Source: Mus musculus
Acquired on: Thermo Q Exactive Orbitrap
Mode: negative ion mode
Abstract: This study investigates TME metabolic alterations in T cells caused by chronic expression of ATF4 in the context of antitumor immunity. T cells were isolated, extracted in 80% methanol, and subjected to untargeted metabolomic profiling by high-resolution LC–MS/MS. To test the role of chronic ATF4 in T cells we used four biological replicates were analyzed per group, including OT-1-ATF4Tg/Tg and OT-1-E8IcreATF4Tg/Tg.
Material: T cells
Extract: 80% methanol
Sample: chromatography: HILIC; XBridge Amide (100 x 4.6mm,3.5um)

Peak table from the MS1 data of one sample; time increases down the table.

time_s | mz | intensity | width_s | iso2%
373 | 186.829 | 4.8e4 | 5 | -
373 | 152.937 | 4.7e4 | 51 | -
373 | 203.023 | 4.3e4 | 22 | -
373 | 231.135 | 3.4e4 | 17 | -
373 | 104.043 | 3.1e4 | 19 | -
373 | 123.902 | 3.0e4 | 39 | -
373 | 214.145 | 2.9e4 | 29 | -
373 | 200.140 | 2.7e4 | 31 | -
375 | 208.935 | 9.2e4 | 17 | -
375 | 116.068 | 8.2e4 | 19 | -
375 | 130.097 | 6.6e4 | 46 | -
375 | 465.145 | 2.6e4 | 7 | -
377 | 89.022 | 2.4e5 | 33 | -
377 | 119.031 | 4.8e4 | 51 | -
377 | 129.052 | 4.1e4 | 26 | -
377 | 116.078 | 3.3e4 | 31 | -
377 | 271.227 | 2.5e4 | 14 | -
378 | 130.083 | 2.6e5 | 44 | -
378 | 130.244 | 5.5e4 | 9 | -
378 | 89.114 | 5.4e4 | 9 | -
378 | 176.981 | 4.0e4 | 24 | -
378 | 252.941 | 2.7e4 | 19 | -
380 | 130.083 | 1.7e5 | 12 | -
380 | 91.031 | 2.4e4 | 10 | -
382 | 132.886 | 7.5e4 | 33 | -
382 | 130.106 | 4.9e4 | 15 | -
385 | 144.870 | 7.3e4 | 50 | -
385 | 146.867 | 7.2e4 | 51 | -
387 | 138.031 | 2.8e4 | 24 | -
389 | 128.030 | 1.2e5 | 12 | -
389 | 131.076 | 3.1e4 | 12 | -
389 | 116.043 | 3.0e4 | 22 | -
391 | 128.031 | 8.0e4 | 10 | -
391 | 129.209 | 3.4e4 | 10 | -
391 | 131.066 | 2.9e4 | 46 | -
392 | 156.043 | 5.3e4 | 38 | -
392 | 214.908 | 3.9e4 | 43 | -
396 | 269.081 | 2.8e4 | 36 | -
397 | 128.030 | 2.0e5 | 10 | -
397 | 429.651 | 6.0e4 | 15 | -
